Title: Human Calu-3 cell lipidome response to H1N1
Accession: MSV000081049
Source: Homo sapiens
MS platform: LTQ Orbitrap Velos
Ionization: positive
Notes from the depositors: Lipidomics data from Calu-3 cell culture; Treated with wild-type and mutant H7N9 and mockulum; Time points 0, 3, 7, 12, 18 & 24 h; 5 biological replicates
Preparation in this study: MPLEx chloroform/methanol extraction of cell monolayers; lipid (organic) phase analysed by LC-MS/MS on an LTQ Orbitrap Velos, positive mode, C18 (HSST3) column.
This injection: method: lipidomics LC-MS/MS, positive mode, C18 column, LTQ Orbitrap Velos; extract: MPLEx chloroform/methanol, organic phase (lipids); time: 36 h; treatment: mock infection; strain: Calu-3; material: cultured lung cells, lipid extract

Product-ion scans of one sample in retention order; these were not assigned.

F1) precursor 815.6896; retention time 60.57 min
{184.035, 999} {185.021, 220} {186.066, 66} {756.586, 64} {797.829, 253}

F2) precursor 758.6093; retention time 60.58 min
{184.090, 999} {365.377, 122} {589.708, 460} {617.834, 150} {660.666, 81} {730.226, 71} {731.973, 91} {741.965, 89} {749.319, 138}

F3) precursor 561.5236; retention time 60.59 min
{378.163, 999} {502.417, 858} {536.376, 434}

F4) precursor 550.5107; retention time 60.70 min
{106.920, 212} {107.005, 186} {107.049, 999} {108.052, 354} {109.103, 183} {148.107, 185} {149.060, 519} {150.063, 544} {184.074, 966} {196.909, 178}
{244.948, 197} {260.803, 180} {270.243, 242} {279.243, 242} {283.796, 207} {398.916, 209} {502.042, 212} {528.349, 208}

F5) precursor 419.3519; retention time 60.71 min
{106.862, 131} {119.029, 195} {134.179, 222} {177.142, 149} {179.198, 160} {193.195, 367} {233.252, 83} {254.921, 306} {285.290, 357} {321.361, 717}
{322.329, 178} {327.254, 316} {345.336, 999} {358.421, 284} {377.106, 590} {383.112, 590} {401.443, 420}

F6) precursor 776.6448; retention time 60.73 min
{183.999, 999} {185.015, 263} {186.021, 102}

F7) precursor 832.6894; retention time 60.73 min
{183.938, 716} {355.131, 232} {361.419, 184} {387.307, 192} {394.392, 120} {446.328, 614} {447.041, 202} {471.854, 195} {472.504, 999} {474.390, 548}
{647.550, 356} {691.701, 231} {773.604, 546} {774.700, 176} {793.950, 141} {814.752, 484} {815.774, 169} {823.885, 294}

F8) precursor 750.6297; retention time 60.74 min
{184.037, 999} {184.977, 261} {186.069, 120} {626.662, 52} {627.616, 58} {653.613, 142}

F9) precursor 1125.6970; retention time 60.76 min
{899.553, 218} {955.549, 812} {1011.681, 999} {1012.388, 49} {1067.582, 378} {1070.653, 40}

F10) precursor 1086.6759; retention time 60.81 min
{387.982, 261} {480.191, 306} {498.469, 399} {731.961, 314} {818.820, 236} {833.438, 283} {844.646, 298} {896.685, 282} {924.576, 332} {960.817, 674}
{964.861, 229} {998.501, 290} {1039.032, 333} {1040.839, 317} {1044.994, 255} {1068.199, 999} {1069.945, 652} {1072.657, 300}

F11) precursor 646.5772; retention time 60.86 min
{265.273, 52} {381.451, 63} {387.478, 55} {541.965, 51} {555.669, 279} {557.139, 46} {563.621, 40} {573.609, 263} {591.699, 65} {629.632, 999}
{630.845, 103}

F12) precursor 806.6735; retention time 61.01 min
{264.230, 166} {278.231, 236} {387.244, 255} {420.312, 785} {446.345, 301} {448.355, 133} {464.411, 70} {492.399, 246} {493.509, 96} {591.682, 85}
{626.665, 999} {628.715, 133} {644.663, 294} {665.566, 82} {747.631, 284} {763.580, 256} {776.745, 105} {788.663, 352}

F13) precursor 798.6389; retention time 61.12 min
{183.983, 999} {615.681, 46} {618.798, 44} {738.630, 123} {739.566, 661} {740.579, 47}

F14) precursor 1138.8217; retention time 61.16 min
{390.032, 231} {469.418, 126} {498.483, 316} {565.546, 223} {597.524, 158} {628.685, 177} {652.687, 212} {749.345, 281} {752.211, 266} {756.276, 189}
{965.886, 171} {976.547, 402} {994.953, 172} {1077.804, 130} {1078.746, 204} {1109.276, 237} {1120.802, 999} {1121.821, 173}

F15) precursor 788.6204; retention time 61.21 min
{184.070, 999} {505.370, 124} {507.225, 43} {664.649, 95} {690.733, 173} {732.194, 75} {778.733, 122} {780.495, 95}

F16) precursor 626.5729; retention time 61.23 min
{264.314, 77} {313.352, 66} {327.207, 129} {339.378, 116} {341.291, 127} {342.358, 71} {355.302, 51} {360.382, 43} {578.449, 40} {591.676, 169}
{608.604, 999} {609.589, 242}

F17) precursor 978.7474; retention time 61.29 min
{402.251, 107} {697.618, 85} {704.587, 89} {725.647, 199} {796.659, 999} {797.729, 125} {855.539, 186} {894.539, 97} {918.551, 90} {919.814, 140}
{921.288, 76} {928.763, 70} {935.988, 82} {941.483, 61} {948.300, 102} {959.863, 115} {960.706, 510} {962.081, 148}

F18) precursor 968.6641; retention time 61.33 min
{561.479, 230} {592.654, 300} {626.963, 308} {630.234, 407} {644.884, 292} {645.764, 287} {698.705, 497} {707.555, 493} {750.612, 364} {798.570, 884}
{835.487, 291} {853.629, 239} {883.911, 289} {908.822, 999} {931.684, 224} {950.195, 750} {951.200, 992} {951.999, 243}

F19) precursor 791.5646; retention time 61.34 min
{184.043, 999} {185.092, 60} {606.727, 408} {671.082, 143} {731.465, 71} {732.811, 54} {748.465, 100}

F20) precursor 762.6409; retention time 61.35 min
{166.049, 60} {184.066, 721} {185.093, 29} {284.217, 43} {294.362, 113} {476.345, 51} {496.530, 51} {505.602, 50} {524.614, 44} {617.423, 227}
{638.638, 79} {664.822, 97} {706.399, 30} {719.568, 49} {744.670, 72} {746.069, 74} {762.644, 999}

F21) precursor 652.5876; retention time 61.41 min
{311.351, 999} {342.295, 53} {356.363, 99} {440.264, 43} {566.533, 54} {634.669, 588} {635.827, 81}

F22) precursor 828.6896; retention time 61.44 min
{184.040, 999} {185.005, 107} {186.204, 43} {560.622, 47} {643.535, 68} {687.622, 301} {769.670, 207} {785.789, 95} {810.863, 65}

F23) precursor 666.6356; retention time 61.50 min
{297.291, 35} {326.271, 98} {327.103, 182} {327.911, 22} {345.175, 29} {383.187, 52} {566.595, 79} {583.577, 57} {593.725, 65} {605.335, 75}
{645.398, 86} {648.342, 134} {649.328, 34} {659.156, 75} {666.634, 999}

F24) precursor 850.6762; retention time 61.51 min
{184.073, 999} {850.675, 475}

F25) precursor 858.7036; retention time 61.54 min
{184.050, 999} {464.503, 176} {491.401, 137} {492.378, 134} {493.406, 145} {506.565, 144} {563.179, 176} {564.521, 196} {576.656, 158} {587.525, 123}
{675.776, 151} {771.637, 211} {799.570, 466} {800.800, 186} {829.965, 151} {840.413, 518} {841.260, 225} {849.391, 418}

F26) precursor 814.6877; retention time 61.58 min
{184.128, 999} {185.105, 93} {631.803, 59} {632.739, 233} {633.724, 179} {634.738, 436} {650.785, 104} {651.824, 134} {652.794, 148} {755.670, 173}
{796.786, 209}

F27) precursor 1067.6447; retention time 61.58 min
{123.866, 49} {277.936, 51} {371.138, 43} {390.034, 142} {413.224, 45} {689.155, 43} {708.542, 51} {787.335, 209} {803.950, 49} {843.389, 810}
{869.937, 44} {899.456, 999} {955.519, 895} {990.991, 42} {1011.580, 225}

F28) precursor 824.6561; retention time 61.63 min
{183.992, 999} {683.628, 231} {765.587, 363}

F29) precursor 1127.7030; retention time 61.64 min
{465.867, 527} {497.608, 462} {517.413, 535} {843.633, 583} {873.296, 331} {902.021, 258} {933.876, 318} {944.123, 304} {953.872, 493} {956.777, 569}
{967.677, 253} {1067.639, 388} {1068.289, 384} {1069.917, 999} {1093.184, 317} {1095.813, 844} {1109.382, 486} {1110.618, 774}

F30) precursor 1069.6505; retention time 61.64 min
{956.589, 40} {957.574, 160} {1012.829, 197} {1013.606, 999} {1014.231, 43}
